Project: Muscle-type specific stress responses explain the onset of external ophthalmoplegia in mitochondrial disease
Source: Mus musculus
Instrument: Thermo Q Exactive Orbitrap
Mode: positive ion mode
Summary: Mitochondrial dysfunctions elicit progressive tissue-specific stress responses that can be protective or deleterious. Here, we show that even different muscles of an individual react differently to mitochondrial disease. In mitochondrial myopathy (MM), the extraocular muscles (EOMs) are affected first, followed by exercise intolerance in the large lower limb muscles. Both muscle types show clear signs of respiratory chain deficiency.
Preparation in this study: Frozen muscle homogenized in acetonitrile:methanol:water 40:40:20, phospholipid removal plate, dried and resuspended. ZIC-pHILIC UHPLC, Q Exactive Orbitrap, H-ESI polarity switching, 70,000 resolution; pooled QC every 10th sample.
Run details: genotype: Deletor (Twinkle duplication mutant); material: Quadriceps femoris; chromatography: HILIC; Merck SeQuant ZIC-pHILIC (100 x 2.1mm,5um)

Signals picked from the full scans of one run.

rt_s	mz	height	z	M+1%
147	148.076	6.8e5	-	-
147	299.111	6.7e5	-	-
147	356.183	6.1e5	-	-
147	221.672	6.1e5	-	-
147	95.086	5.7e5	-	-
147	220.155	5.6e5	-	-
147	178.086	5.6e5	-	-
147	200.128	5.5e5	-	-
147	312.202	5.1e5	-	-
147	191.092	5.0e5	-	-
147	318.228	4.9e5	-	-
147	81.070	4.9e5	-	-
147	207.123	4.8e5	-	-
147	70.065	4.8e5	-	-
147	139.123	4.7e5	-	-
147	125.096	4.6e5	-	-
147	241.105	4.5e5	-	-
147	303.155	4.4e5	-	-
147	199.108	4.4e5	-	-
147	243.121	4.3e5	-	-
147	310.223	4.3e5	-	-
147	154.123	4.2e5	-	-
147	198.113	4.0e5	-	-
147	238.157	3.9e5	-	-
147	285.132	3.8e5	-	-
147	325.199	3.8e5	-	-
147	296.171	3.6e5	-	-
147	276.181	3.4e5	-	-
147	185.129	3.4e5	-	-
147	168.066	3.4e5	-	-
147	238.165	3.3e5	-	-
147	303.217	3.0e5	-	-
147	219.123	2.2e5	-	-
148	301.120	2.6e6	-	-
148	229.155	2.5e6	-	-
148	187.097	2.4e6	-	-
148	275.111	2.1e6	-	-
148	166.087	2.0e6	-	-
148	209.079	1.9e6	-	-
148	170.118	1.8e6	1	20
148	319.137	1.8e6	-	-
148	279.138	1.8e6	1	25
148	176.128	1.8e6	-	-
148	157.084	1.8e6	-	-
148	288.217	1.7e6	-	-
148	548.203	1.5e6	-	-
148	297.155	1.5e6	-	-
148	188.128	1.4e6	-	-
148	89.060	1.4e6	-	-
148	149.075	1.2e6	-	-
148	310.178	1.2e6	-	-
148	174.113	1.1e6	-	-
148	143.107	1.0e6	-	-
148	152.071	1.0e6	-	-
148	286.201	9.7e5	-	-
148	127.076	9.0e5	-	-
148	168.102	8.5e5	-	-
148	116.071	8.4e5	-	-
148	401.114	8.3e5	-	-
148	186.113	8.2e5	-	-
148	155.070	7.8e5	-	-
148	160.133	7.6e5	-	-
148	134.073	7.1e5	-	-
148	194.081	6.7e5	-	-
148	169.097	6.6e5	-	-
148	116.107	6.3e5	-	-
148	182.048	6.3e5	-	-
148	186.059	6.1e5	-	-
148	288.134	6.0e5	-	-
148	440.204	5.9e5	-	-
148	185.092	5.9e5	-	-
148	238.108	5.8e5	-	-
148	291.145	5.8e5	-	-
148	154.081	5.5e5	-	-
148	172.097	5.4e5	-	-
148	289.139	5.4e5	-	-
148	203.139	5.0e5	-	-
148	220.118	4.9e5	-	-
148	144.066	4.8e5	-	-
148	208.097	4.7e5	-	-
148	163.123	4.5e5	-	-
148	143.070	4.1e5	-	-
148	211.095	3.7e5	-	-
148	126.092	3.7e5	-	-
148	164.071	3.4e5	-	-
148	297.168	3.4e5	-	-
148	131.082	3.3e5	-	-
148	183.113	3.2e5	-	-
148	128.958	3.0e5	-	-
148	215.092	2.9e5	-	-
148	184.097	2.7e5	-	-
148	163.097	2.6e5	-	-
148	177.103	2.5e5	-	-
148	125.060	2.4e5	-	-
149	227.176	2.3e6	-	-
149	304.212	2.0e6	1	17
149	190.108	1.8e6	-	-
149	222.113	7.2e5	-	-
149	258.170	6.7e5	-	-
150	234.077	1.3e6	-	-
150	231.084	1.0e6	-	-
150	226.129	7.1e5	-	-
150	176.038	5.7e5	-	-
150	269.161	3.4e5	-	-
150	144.081	2.3e5	-	-
150	134.118	1.7e5	-	-
150	101.071	1.6e5	-	-
151	209.102	1.8e6	1	7
151	147.998	3.9e5	-	-
151	245.100	3.9e5	-	-
151	210.112	2.1e5	-	-
151	236.128	1.5e5	-	-
153	100.076	2.7e6	1	6
153	104.071	2.1e6	-	-
153	59.061	1.4e6	-	-
153	147.113	1.8e5	-	-
154	106.972	2.3e6	-	-
154	124.076	1.5e6	1	12
154	84.081	1.8e5	-	-
154	164.930	1.7e5	-	-
154	130.065	1.6e5	-	-
155	283.140	3.8e5	-	-
155	261.108	1.3e5	-	-
155	202.113	1.2e5	-	-
155	164.067	1.2e5	-	-
156	246.170	2.4e6	1	12
156	173.079	2.2e6	-	-
156	148.043	4.7e5	-	-
156	160.076	2.7e5	-	-
156	150.055	2.6e5	-	-
156	112.087	2.4e5	-	-
156	169.126	1.7e5	-	-
156	167.154	1.6e5	-	-
156	243.088	1.2e5	-	-
156	283.089	1.1e5	-	-
156	243.120	1.0e5	-	-
157	69.070	1.9e6	1	6
157	74.060	1.8e6	-	-
157	82.065	3.3e5	-	-
157	200.201	2.5e5	-	-
157	132.077	2.5e5	-	-
157	110.097	2.3e5	-	-
157	119.090	2.3e5	-	-
157	176.092	1.7e5	-	-
157	215.077	1.6e5	-	-
157	137.071	1.6e5	-	-
158	132.102	8.1e5	-	-
158	210.149	6.1e5	-	-
158	186.944	1.7e5	-	-
158	173.071	1.1e5	-	-
160	104.071	1.8e6	1	6
160	526.884	5.0e5	-	-
160	244.155	4.1e5	-	-
160	113.107	3.4e5	-	-
160	136.076	2.3e5	-	-
160	255.065	1.8e5	-	-
160	295.140	1.1e5	-	-
161	106.972	2.1e6	-	-
161	298.097	1.9e6	1	11
161	146.060	3.2e5	-	-
161	220.218	2.4e5	-	-
161	115.123	2.3e5	-	-
161	176.165	1.8e5	-	-
161	322.142	1.6e5	-	-
161	142.948	1.4e5	-	-
161	227.088	1.3e5	-	-
161	146.981	1.3e5	-	-
161	147.066	1.1e5	-	-
161	271.075	1.1e5	-	-
162	102.091	8.5e5	-	-
162	136.062	2.4e5	-	-
162	75.100	2.1e5	-	-
162	111.092	1.6e5	-	-
162	114.055	1.2e5	-	-
163	110.060	1.1e6	-	-
163	161.092	1.4e5	-	-
163	266.139	1.4e5	-	-
163	122.060	1.4e5	-	-
163	75.044	1.1e5	-	-
163	131.118	1.1e5	-	-
164	226.084	1.2e6	-	-
164	380.901	9.3e5	-	-
164	134.081	5.9e5	-	-
164	223.056	4.7e5	-	-
164	128.949	4.6e5	-	-
164	133.076	2.9e5	-	-
164	136.076	2.5e5	-	-
164	244.035	1.1e5	-	-
164	311.127	1.0e5	-	-
165	131.070	3.7e5	-	-
165	442.901	2.1e5	-	-
165	183.030	1.5e5	-	-
165	128.992	1.3e5	-	-
165	296.052	1.2e5	-	-
165	200.057	1.2e5	-	-
165	101.060	1.1e5	-	-
169	340.882	2.6e6	1	4
169	318.900	2.0e6	1	3
169	252.929	1.6e6	-	-
169	212.936	1.6e6	-	-
169	194.085	1.2e6	-	-
169	202.108	1.1e6	-	-
169	258.170	8.1e5	-	-
169	402.883	6.8e5	-	-
169	171.063	6.5e5	-	-
169	380.875	6.4e5	-	-
169	203.223	6.1e5	1	14
169	264.082	5.9e5	-	-
169	184.097	5.9e5	-	-
169	208.939	5.8e5	-	-
169	128.949	5.4e5	-	-
169	243.183	5.0e5	-	-
169	300.199	4.2e5	-	-
169	139.050	3.9e5	-	-
169	203.008	3.8e5	-	-
169	358.919	3.7e5	-	-
169	218.201	3.4e5	-	-
169	207.134	2.8e5	-	-
169	189.074	2.7e5	-	-
169	166.108	2.7e5	-	-
169	424.864	2.7e5	-	-
169	182.165	2.6e5	-	-
169	157.097	2.2e5	-	-
169	143.082	2.1e5	-	-
169	329.005	2.1e5	-	-
169	208.133	2.0e5	-	-
169	228.232	1.9e5	-	-
169	269.125	1.9e5	-	-
169	210.197	1.7e5	-	-
169	327.008	1.6e5	-	-
169	184.181	1.5e5	-	-
169	186.912	1.3e5	-	-
169	226.937	1.3e5	-	-
169	122.006	1.2e5	-	-
169	132.066	1.1e5	-	-
169	292.908	1.1e5	-	-
170	82.053	1.4e6	-	-
170	128.958	3.5e5	-	-
170	304.075	1.8e5	-	-
170	121.040	1.5e5	-	-
170	128.915	1.2e5	-	-
171	218.222	1.6e5	-	-
171	128.914	1.3e5	-	-
173	276.181	3.2e5	-	-
173	249.145	1.3e5	-	-
175	610.865	1.3e5	-	-
175	169.061	1.2e5	-	-
176	570.847	1.1e5	-	-
177	185.129	1.3e5	-	-
180	82.053	2.0e6	-	-
180	89.071	2.1e5	-	-
180	124.040	1.1e5	-	-
181	123.018	2.9e5	-	-
181	218.222	2.1e5	-	-
181	359.104	1.3e5	-	-
182	106.972	2.2e6	-	-
182	123.051	1.2e6	-	-
182	106.029	1.5e5	-	-
182	128.993	1.3e5	-	-
184	202.170	1.1e5	-	-
185	96.044	1.4e6	1	7
185	123.093	4.6e5	1	14
185	90.091	1.8e5	-	-
185	218.203	1.4e5	-	-
185	140.071	1.1e5	-	-
187	78.034	1.5e5	-	-
188	260.222	1.2e5	-	-
189	548.865	2.4e5	-	-
189	358.893	2.2e5	-	-
190	106.972	2.1e6	-	-
190	136.022	4.2e5	-	-
190	218.223	1.9e5	-	-
194	123.041	2.9e5	-	-
194	202.171	1.6e5	-	-
195	128.949	3.1e5	-	-
196	252.025	1.2e5	-	-
197	82.053	2.6e6	-	-
197	106.972	2.2e6	-	-
197	204.187	2.2e5	-	-
197	197.173	2.0e5	-	-
198	303.074	4.1e5	-	-
201	128.959	2.6e5	-	-
201	486.865	2.5e5	-	-
201	152.100	1.1e5	-	-
202	74.071	2.6e5	-	-
203	196.170	1.4e6	-	-
203	128.950	5.8e5	-	-
203	147.055	1.1e5	-	-
204	123.201	1.1e5	-	-
205	632.847	1.4e5	-	-
207	123.051	1.6e6	-	-
208	95.060	2.7e5	-	-
208	210.170	1.6e5	-	-
209	114.066	2.0e6	-	-
209	273.167	4.3e5	-	-
210	128.948	2.0e5	-	-
211	367.269	1.1e5	-	-
214	204.196	1.5e5	-	-
214	332.186	1.3e5	-	-
215	241.155	3.8e5	-	-
215	104.107	3.4e5	-	-
215	446.846	2.0e5	-	-
215	193.134	1.6e5	-	-
215	172.170	1.4e5	-	-
215	394.353	1.1e5	-	-
215	442.337	1.1e5	-	-
216	144.138	1.1e5	-	-
216	313.321	1.1e5	-	-
217	193.144	6.0e5	1	13
217	244.264	4.9e5	-	-
217	215.126	3.6e5	-	-
217	214.253	1.3e5	-	-
217	205.144	1.2e5	-	-
217	222.095	1.1e5	-	-
217	107.967	1.1e5	-	-
218	144.982	1.5e6	-	-
218	251.185	8.7e5	-	-
218	102.091	7.6e5	-	-
218	146.981	6.9e5	-	-
218	309.227	5.4e5	-	-
219	182.154	2.1e6	-	-
219	81.045	1.3e6	-	-
219	97.040	9.9e5	-	-
219	114.092	7.1e5	-	-
219	146.118	6.2e5	-	-
219	190.180	5.2e5	-	-
219	56.050	4.1e5	-	-
221	332.243	1.9e6	-	-
221	105.042	1.5e6	-	-
221	232.191	1.0e6	-	-
221	402.233	1.0e6	-	-
221	261.121	8.9e5	-	-
221	287.062	7.3e5	-	-
221	136.062	5.2e5	-	-
221	346.223	5.2e5	-	-
221	161.092	5.1e5	-	-
221	62.059	4.3e5	-	-
221	143.082	2.1e5	-	-
222	253.128	2.6e6	-	-
222	304.212	2.2e6	-	-
222	62.060	2.0e6	-	-
222	319.137	2.0e6	-	-
222	85.065	2.0e6	-	-
222	358.207	1.9e6	-	-
222	80.050	1.6e6	-	-
222	119.061	1.3e6	-	-
222	189.124	1.3e6	-	-
222	381.384	1.2e6	-	-
222	57.070	1.2e6	-	-
222	146.081	1.1e6	-	-
222	175.048	1.1e6	-	-
222	170.118	1.0e6	-	-
222	402.212	9.7e5	-	-
222	210.110	9.5e5	-	-
222	184.170	8.8e5	-	-
222	288.217	8.5e5	-	-
222	58.065	8.3e5	-	-
222	79.042	8.1e5	-	-
222	178.159	7.8e5	-	-
222	310.178	7.7e5	-	-
222	128.107	7.5e5	-	-
222	157.097	7.4e5	-	-
222	125.071	7.1e5	-	-
222	201.873	6.5e5	-	-
222	188.128	6.5e5	-	-
222	106.029	6.2e5	-	-
222	176.038	6.1e5	-	-
222	201.950	6.1e5	-	-
222	202.411	6.0e5	-	-
222	58.065	5.6e5	-	-
222	198.113	5.3e5	-	-
222	156.139	5.3e5	-	-
222	168.138	5.2e5	-	-
222	78.034	5.0e5	-	-
222	138.092	4.8e5	-	-
222	144.066	4.6e5	-	-
222	295.152	3.8e5	-	-
222	71.049	3.7e5	-	-
222	136.040	3.7e5	-	-
222	460.239	3.6e5	-	-
222	128.071	3.5e5	-	-
222	91.687	2.9e5	-	-
223	127.087	1.7e6	-	-
223	153.066	1.4e6	-	-
223	116.107	1.1e6	-	-
223	221.051	7.2e5	-	-
223	316.212	6.5e5	-	-
223	440.204	6.5e5	-	-
223	164.082	6.1e5	-	-
223	135.092	5.9e5	-	-
223	118.123	5.8e5	-	-
223	57.069	5.3e5	-	-
223	298.347	5.3e5	-	-
223	86.060	4.9e5	-	-
223	289.139	4.9e5	-	-
223	84.064	3.7e5	-	-
223	548.202	3.5e5	-	-
223	129.052	2.7e5	-	-
223	101.071	2.6e5	-	-
224	130.123	1.0e6	-	-
